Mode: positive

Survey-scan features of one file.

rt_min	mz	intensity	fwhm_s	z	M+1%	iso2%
3.50	699.350	3.8e3	1	-	-	-
3.50	282.907	3.6e3	5	-	-	-
3.50	700.158	3.0e3	1	-	-	-
3.50	331.208	1.1e4	4	1	16	-
3.50	583.130	3.6e3	2	-	-	-
3.50	154.987	3.3e3	3	-	-	-
3.51	126.990	5.2e3	10	-	-	-
3.51	257.975	4.8e3	9	-	-	-
3.51	98.983	3.7e3	2	-	-	-
3.51	730.850	3.1e3	2	-	-	-
3.52	316.054	1.9e4	2	-	-	-
3.52	198.939	1.8e4	1	-	-	-
3.52	362.882	1.7e4	3	-	-	-
3.52	188.918	1.3e4	2	-	-	-
3.52	231.907	9.9e3	34	-	-	-
3.52	319.196	9.7e3	2	-	-	-
3.52	100.112	9.4e3	1	-	-	-
3.52	151.034	8.7e3	107	-	-	-
3.52	77.038	6.0e3	1	-	-	-
3.52	192.940	5.7e3	2	-	-	-
3.52	167.012	1.8e4	259	-	-	-
3.52	255.942	1.6e4	3	-	-	-
3.52	272.936	9.5e3	4	-	-	-
3.52	90.526	4.5e3	120	-	-	-
3.52	176.553	4.4e3	43	-	-	-
3.52	126.102	3.8e3	185	-	-	-
3.54	255.101	1.2e4	1	-	-	-
3.54	89.070	6.3e3	3	-	-	-
3.54	273.112	5.7e3	2	-	-	-
3.54	296.127	3.1e3	2	-	-	-
3.55	174.185	4.7e3	2	-	-	-
3.56	286.203	4.2e3	2	-	-	-
3.57	168.024	4.2e3	126	-	-	-
3.57	209.200	3.4e3	3	-	-	-
3.57	167.548	4.7e3	240	-	-	-
3.58	282.903	3.9e3	5	-	-	-
3.58	546.033	3.5e3	2	-	-	-
3.59	715.059	1.7e4	2	3	117	-
3.59	728.042	3.8e3	2	-	-	-
3.60	236.164	5.5e3	3	-	-	-
3.60	484.299	4.0e3	3	-	-	-
3.62	149.059	1.5e4	2	1	13	-
3.62	295.047	4.8e3	2	-	-	-
3.62	217.104	7.2e3	3	-	-	-
3.62	199.129	6.9e3	1	-	-	-
3.62	710.430	3.7e3	3	2	44	-
3.62	703.568	3.3e3	8	-	-	-
3.63	706.218	1.3e4	2	-	-	-
3.63	706.018	1.3e4	2	-	-	-
3.63	706.420	9.8e3	2	-	-	-
3.63	882.518	7.6e3	2	-	-	-
3.63	882.266	7.3e3	2	2	74	-
3.63	706.615	4.9e3	2	-	-	-
3.63	709.942	4.7e3	3	1	35	-
3.63	646.821	4.1e3	3	-	-	-
3.63	713.605	3.7e3	3	-	-	-
3.63	882.019	3.4e3	2	-	-	-
3.63	883.017	3.4e3	2	-	-	-
3.63	154.002	3.0e3	3	-	-	-
3.63	705.820	6.3e3	3	1	44	-
3.63	646.574	5.5e3	2	2	46	-
3.63	312.153	5.2e3	3	-	-	-
3.63	736.151	3.7e3	2	-	-	-
3.63	713.802	3.6e3	3	-	-	-
3.64	736.398	8.1e3	2	2	49	-
3.64	786.418	6.8e3	2	3	119	-
3.64	736.650	6.4e3	2	-	-	-
3.64	154.987	3.2e3	3	-	-	-
3.64	334.236	4.4e3	3	-	-	-
3.65	753.734	3.3e3	1	-	-	-
3.65	234.206	3.8e3	3	-	-	-
3.66	56.966	3.5e3	239	-	-	-
3.66	282.907	3.5e3	2	-	-	-
3.66	866.022	3.1e3	3	2	100	-
3.67	218.151	6.3e3	6	-	-	-
3.67	257.972	4.0e3	3	-	-	-
3.67	255.010	3.5e3	6	-	-	-
3.68	154.989	3.5e3	31	-	-	-
3.68	229.139	3.5e3	5	-	-	-
3.69	369.104	3.4e3	3	-	-	-
3.69	420.955	3.2e3	2	-	-	-
3.69	318.004	6.6e3	2	-	-	-
3.69	316.007	6.3e3	2	-	-	-
3.71	218.148	6.5e3	3	-	-	-
3.71	759.569	3.6e3	9	-	-	-
3.71	231.904	6.9e3	5	-	-	-
3.71	838.789	3.5e3	2	-	-	-
3.72	653.086	6.8e3	2	2	40	-
3.72	857.462	1.2e4	2	3	144	-
3.72	652.838	3.9e3	2	2	108	-
3.72	278.027	3.3e3	4	-	-	-
3.73	493.035	3.5e3	2	2	74	-
3.73	644.393	8.6e3	2	3	121	-
3.73	657.380	6.7e3	3	-	-	-
3.73	966.083	6.7e3	2	2	109	-
3.73	673.706	5.9e3	2	3	115	-
3.73	493.288	4.4e3	3	-	-	-
3.73	651.716	3.8e3	3	3	70	-
3.73	658.838	3.8e3	3	-	-	-
3.73	657.709	3.5e3	3	-	-	-
